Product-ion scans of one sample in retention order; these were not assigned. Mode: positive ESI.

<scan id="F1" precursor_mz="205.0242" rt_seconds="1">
<mz_array>84.9600 98.9860 102.9708 116.9976 120.9798 135.0069 138.9608 144.9922 153.0190 156.9744 158.9915 163.0027 174.9863 181.0159 184.9678</mz_array>
<intensity_array>1.000 0.426 0.199 0.369 0.138 0.275 0.051 0.121 0.071 0.075 0.046 0.178 0.284 0.086 0.124</intensity_array>
</scan>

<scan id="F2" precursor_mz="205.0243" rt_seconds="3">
<mz_array>84.9599 98.9872 102.9683 116.9978 120.9533 120.9782 135.0075 138.9647 144.9912 153.0173 156.9731 163.0025 174.9845 181.0154 184.9683</mz_array>
<intensity_array>1.000 0.522 0.118 0.470 0.052 0.073 0.226 0.045 0.244 0.102 0.080 0.272 0.280 0.067 0.138</intensity_array>
</scan>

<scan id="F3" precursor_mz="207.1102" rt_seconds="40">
<mz_array>79.0556 84.9606 98.9867 105.0455 116.0503 116.9981 132.0440 133.0774 134.0594 135.0077 143.0522 144.0448 148.0395 162.0553 163.0581 178.0517 188.0804 207.1099</mz_array>
<intensity_array>0.230 0.244 0.105 0.130 0.074 0.089 0.074 0.055 0.057 0.065 0.064 0.424 0.208 1.000 0.155 0.091 0.052 0.450</intensity_array>
</scan>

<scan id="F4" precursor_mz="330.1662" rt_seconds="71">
<mz_array>84.0453 86.0976 105.0342 106.0374 106.0506 110.0570 132.0442 144.0800 149.0594 150.0622 187.1077 196.0285 197.1275 206.0132 213.0113 224.0243 242.0325</mz_array>
<intensity_array>0.088 0.163 0.226 0.031 0.047 0.053 0.035 0.039 1.000 0.058 0.033 0.047 0.163 0.055 0.034 0.053 0.081</intensity_array>
</scan>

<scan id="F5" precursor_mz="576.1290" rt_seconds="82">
<mz_array>105.0338 180.0652 192.0328 210.0432 218.0121 228.0539 236.0229 254.0334 255.0363 272.0438 327.1010 345.1118 371.0905 383.0826 397.0710 398.0731 415.0812 416.0837</mz_array>
<intensity_array>0.145 0.080 0.159 0.287 0.150 0.229 0.421 1.000 0.118 0.329 0.221 0.221 0.122 0.061 0.414 0.090 0.987 0.183</intensity_array>
</scan>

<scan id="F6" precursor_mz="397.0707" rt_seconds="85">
<mz_array>105.0343 144.0803 174.0217 192.0327 210.0433 211.0471 217.0966 218.0135 228.0538 229.0570 236.0231 254.0336 255.0344 272.0437 278.0443 296.0551 327.1018 345.1120</mz_array>
<intensity_array>0.134 0.210 0.213 0.589 1.000 0.077 0.086 0.131 0.765 0.080 0.286 0.815 0.066 0.280 0.043 0.116 0.049 0.042</intensity_array>
</scan>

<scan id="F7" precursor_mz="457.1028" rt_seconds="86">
<mz_array>105.0335 174.0229 192.0324 210.0442 211.0463 218.0134 228.0542 236.0224 237.0255 254.0331 255.0374 272.0443 296.0543 327.1006 345.1113 397.0730 415.0811 416.0833</mz_array>
<intensity_array>0.057 0.137 0.349 0.593 0.084 0.158 0.556 0.457 0.052 1.000 0.081 0.292 0.083 0.138 0.140 0.112 0.300 0.052</intensity_array>
</scan>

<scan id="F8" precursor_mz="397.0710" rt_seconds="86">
<mz_array>105.0342 144.0804 174.0210 180.0326 192.0329 193.0375 210.0434 211.0477 217.0961 218.0127 228.0542 229.0570 236.0235 254.0334 255.0375 272.0440 296.0560 345.1074</mz_array>
<intensity_array>0.112 0.194 0.192 0.040 0.640 0.063 1.000 0.097 0.069 0.121 0.856 0.082 0.329 0.744 0.068 0.245 0.139 0.037</intensity_array>
</scan>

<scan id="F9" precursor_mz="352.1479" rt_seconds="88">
<mz_array>105.0343 144.0796 144.1016 151.0153 151.0394 174.0537 192.0325 206.0114 208.0064 210.0429 219.1092 225.0350 226.0145 228.0518 251.0121 254.0327 334.1373 352.1460</mz_array>
<intensity_array>0.161 0.126 0.083 0.088 1.000 0.065 0.153 0.054 0.061 0.169 0.084 0.077 0.124 0.055 0.054 0.119 0.086 0.199</intensity_array>
</scan>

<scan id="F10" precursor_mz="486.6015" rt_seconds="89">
<mz_array>105.0336 106.0370 180.0116 180.0658 228.0541 236.0245 254.0317 264.0180 296.0568 308.1178 356.1136 367.0132 383.0791 427.0490 453.0280 457.0314 471.0408 472.0391</mz_array>
<intensity_array>1.000 0.064 0.080 0.275 0.060 0.064 0.255 0.049 0.074 0.068 0.064 0.107 0.070 0.060 0.404 0.055 0.314 0.079</intensity_array>
</scan>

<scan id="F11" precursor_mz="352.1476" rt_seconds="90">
<mz_array>105.0338 128.0328 144.0822 151.0387 173.0773 192.0288 202.0472 208.0064 210.0424 219.1087 225.0303 226.0141 228.0549 236.0233 245.0282 254.0304 265.1154 352.1464</mz_array>
<intensity_array>0.084 0.072 0.074 1.000 0.068 0.045 0.062 0.052 0.095 0.051 0.133 0.095 0.059 0.054 0.051 0.046 0.058 0.155</intensity_array>
</scan>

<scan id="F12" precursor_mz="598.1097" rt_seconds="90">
<mz_array>105.0343 202.0460 240.0023 254.0314 258.0045 276.0144 354.0301 383.0849 393.0738 416.0457 417.0448 418.1141 419.0529 420.0544 425.0490 434.0580 437.0627 438.0644</mz_array>
<intensity_array>0.059 0.161 0.090 0.082 0.166 0.497 0.054 0.078 0.120 0.285 0.059 0.059 1.000 0.188 0.316 0.061 0.424 0.087</intensity_array>
</scan>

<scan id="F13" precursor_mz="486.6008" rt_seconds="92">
<mz_array>105.0338 106.0359 180.0647 191.0378 236.0230 254.0339 277.0877 287.1009 308.1466 309.0821 310.0858 311.1545 383.0850 435.0206 453.0289 454.0330 471.0399 472.0444</mz_array>
<intensity_array>1.000 0.041 0.143 0.044 0.055 0.109 0.044 0.056 0.045 0.479 0.113 0.041 0.039 0.041 0.222 0.068 0.223 0.043</intensity_array>
</scan>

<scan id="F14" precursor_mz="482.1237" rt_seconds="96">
<mz_array>97.9914 130.0506 144.0799 192.0325 206.0484 210.0429 217.0983 224.0577 236.0581 259.0753 260.0715 265.1156 277.0856 278.0846 287.1002 295.0981 303.0667 312.0706</mz_array>
<intensity_array>0.060 0.092 0.162 0.046 0.090 0.054 0.057 0.054 0.086 0.561 0.084 0.046 1.000 0.168 0.046 0.119 0.105 0.112</intensity_array>
</scan>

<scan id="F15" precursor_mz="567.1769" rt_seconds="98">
<mz_array>160.0287 245.0918 259.0750 260.0771 277.0861 278.0891 281.0729 287.0984 295.0945 303.0708 304.0750 312.0719 321.0761 344.1281 345.1259 479.1957 523.1840 567.1737</mz_array>
<intensity_array>0.030 0.058 0.374 0.070 1.000 0.117 0.057 0.063 0.057 0.271 0.044 0.172 0.059 0.146 0.030 0.075 0.043 0.129</intensity_array>
</scan>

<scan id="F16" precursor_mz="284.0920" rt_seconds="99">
<mz_array>91.0551 97.9920 123.0527 124.0070 130.0511 142.0161 151.0477 152.0310 160.0278 169.0601 195.0716 203.0340 210.0431 221.0457 236.0587 259.0748 270.0751 277.0859</mz_array>
<intensity_array>1.000 0.240 0.194 0.205 0.274 0.246 0.346 0.213 0.433 0.185 0.230 0.288 0.192 0.349 0.288 0.410 0.249 0.759</intensity_array>
</scan>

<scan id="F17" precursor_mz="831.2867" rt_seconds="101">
<mz_array>259.0758 277.0859 278.0875 287.1003 309.0814 312.0721 339.0875 344.1282 395.1246 435.1210 462.1717 479.1979 480.1975 523.1858 524.1884 567.1760 568.1792 569.1824</mz_array>
<intensity_array>0.121 0.377 0.055 0.055 0.064 0.047 0.033 0.194 0.040 0.193 0.052 0.167 0.048 0.182 0.059 1.000 0.289 0.046</intensity_array>
</scan>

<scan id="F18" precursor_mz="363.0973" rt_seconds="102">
<mz_array>91.0537 97.9915 105.0342 116.0027 134.0129 142.0174 160.0276 188.0401 206.0480 210.0428 218.0472 224.0589 236.0585 259.0750 260.0631 277.0860 278.0763 312.0727</mz_array>
<intensity_array>0.076 0.149 0.232 0.185 0.084 0.121 0.095 0.103 0.123 0.136 0.139 0.117 0.316 0.582 0.131 1.000 0.135 0.076</intensity_array>
</scan>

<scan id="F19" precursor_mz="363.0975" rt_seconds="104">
<mz_array>97.9915 105.0335 116.0028 134.0110 142.0178 160.0264 188.0378 202.0480 203.0313 206.0471 210.0441 218.0496 224.0575 236.0587 259.0747 260.0609 277.0856 278.0842</mz_array>
<intensity_array>0.176 0.079 0.208 0.101 0.136 0.083 0.096 0.081 0.081 0.130 0.106 0.236 0.110 0.284 0.440 0.171 1.000 0.148</intensity_array>
</scan>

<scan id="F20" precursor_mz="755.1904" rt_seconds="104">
<mz_array>259.0744 277.0849 278.0899 287.0989 295.0981 321.0781 339.0856 344.1277 395.1275 462.1718 479.1961 480.2007 491.0813 492.0807 509.0889 523.1857 567.1764 568.1799</mz_array>
<intensity_array>0.396 1.000 0.145 0.120 0.064 0.157 0.271 0.286 0.067 0.062 0.243 0.083 0.221 0.061 0.212 0.192 0.991 0.351</intensity_array>
</scan>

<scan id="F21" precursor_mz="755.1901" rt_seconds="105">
<mz_array>259.0749 277.0857 278.0892 287.1003 321.0759 339.0860 344.1277 345.1249 462.1736 479.1969 480.1964 491.0794 509.0896 510.0920 523.1876 524.1897 567.1761 568.1793</mz_array>
<intensity_array>0.458 0.958 0.133 0.116 0.159 0.302 0.290 0.074 0.072 0.203 0.067 0.304 0.259 0.069 0.178 0.067 1.000 0.304</intensity_array>
</scan>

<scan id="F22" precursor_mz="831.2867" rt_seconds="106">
<mz_array>259.0742 277.0856 278.0884 287.1004 312.0716 344.1282 345.1261 395.1272 435.1216 462.1702 479.1967 480.1981 523.1863 524.1907 567.1763 568.1792 569.1772</mz_array>
<intensity_array>0.124 0.363 0.037 0.034 0.031 0.199 0.039 0.037 0.145 0.034 0.205 0.062 0.170 0.055 1.000 0.318 0.054</intensity_array>
</scan>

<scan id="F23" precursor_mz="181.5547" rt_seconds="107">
<mz_array>77.0408 83.0614 91.0547 92.0566 95.0500 97.9911 105.0356 116.0016 120.0800 124.0073 137.1090 140.0022 141.0284 142.0164 158.0131 160.0280 176.0229 178.0412</mz_array>
<intensity_array>0.036 0.045 1.000 0.046 0.048 0.112 0.262 0.053 0.074 0.243 0.081 0.043 0.047 0.378 0.064 0.401 0.069 0.082</intensity_array>
</scan>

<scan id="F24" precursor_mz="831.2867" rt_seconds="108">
<mz_array>259.0741 277.0851 278.0891 344.1274 345.1257 395.1256 435.1206 462.1701 479.1955 480.2012 523.1856 524.1887 567.1758 568.1799 569.1796</mz_array>
<intensity_array>0.124 0.328 0.046 0.186 0.045 0.041 0.141 0.038 0.176 0.043 0.157 0.055 1.000 0.302 0.057</intensity_array>
</scan>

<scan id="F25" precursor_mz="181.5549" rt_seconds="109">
<mz_array>91.0547 92.0584 93.0693 95.0500 97.9921 105.0360 116.0020 120.0803 124.0071 137.1041 139.0293 140.0025 142.0175 158.0119 160.0290 174.9855 176.0230 178.0408</mz_array>
<intensity_array>1.000 0.039 0.041 0.037 0.073 0.108 0.060 0.046 0.150 0.048 0.042 0.062 0.393 0.114 0.438 0.038 0.055 0.114</intensity_array>
</scan>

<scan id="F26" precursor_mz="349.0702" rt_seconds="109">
<mz_array>97.9915 116.0019 134.0134 152.0229 163.0077 181.0177 188.0386 199.0260 206.0480 217.0378 218.0486 224.0584 236.0598 259.0754 260.0618 277.0858 278.0694 287.1004</mz_array>
<intensity_array>0.413 0.390 0.248 0.127 0.133 0.209 0.169 0.210 0.324 0.203 0.356 0.204 0.547 0.731 0.240 1.000 0.228 0.608</intensity_array>
</scan>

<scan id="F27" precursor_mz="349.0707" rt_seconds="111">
<mz_array>97.9911 116.0022 134.0119 152.0251 188.0384 199.0279 206.0477 217.0419 218.0492 224.0585 236.0589 259.0755 260.0573 277.0849 278.0735 279.1171 287.1013 288.1008</mz_array>
<intensity_array>0.468 0.479 0.332 0.227 0.187 0.260 0.409 0.200 0.453 0.245 0.781 0.787 0.351 1.000 0.312 0.208 0.769 0.189</intensity_array>
</scan>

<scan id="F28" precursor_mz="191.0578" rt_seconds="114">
<mz_array>56.9657 91.0547 92.0598 97.9899 116.0028 121.9913 124.0069 140.0019 142.0180 147.0428 158.0133 159.0433 160.0282 162.0549 176.0218 178.0349 185.0235 186.0111</mz_array>
<intensity_array>0.056 1.000 0.039 0.050 0.068 0.044 0.276 0.105 0.508 0.055 0.171 0.051 0.551 0.072 0.150 0.070 0.045 0.066</intensity_array>
</scan>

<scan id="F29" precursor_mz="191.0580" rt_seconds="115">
<mz_array>56.9689 91.0552 92.0583 97.9923 116.0002 124.0071 138.0386 140.0032 142.0179 158.0116 160.0282 161.0464 162.0547 175.0392 176.0223 178.0392 185.0217</mz_array>
<intensity_array>0.034 1.000 0.062 0.037 0.079 0.128 0.030 0.109 0.452 0.139 0.429 0.039 0.066 0.033 0.090 0.078 0.067</intensity_array>
</scan>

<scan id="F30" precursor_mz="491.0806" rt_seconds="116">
<mz_array>97.9913 130.0496 206.0483 224.0589 225.0716 236.0566 259.0741 260.0630 265.1184 277.0850 278.0840 287.0999 288.1040 295.0963 303.0645 312.0706 321.0750 339.0812</mz_array>
<intensity_array>0.074 0.073 0.097 0.055 0.083 0.103 0.571 0.121 0.059 1.000 0.168 0.752 0.127 0.086 0.088 0.095 0.104 0.088</intensity_array>
</scan>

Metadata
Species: Homo sapiens
MS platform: impact
Method: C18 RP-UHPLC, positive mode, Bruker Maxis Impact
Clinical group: non-type 1 diabetes
Material: Urine
Project: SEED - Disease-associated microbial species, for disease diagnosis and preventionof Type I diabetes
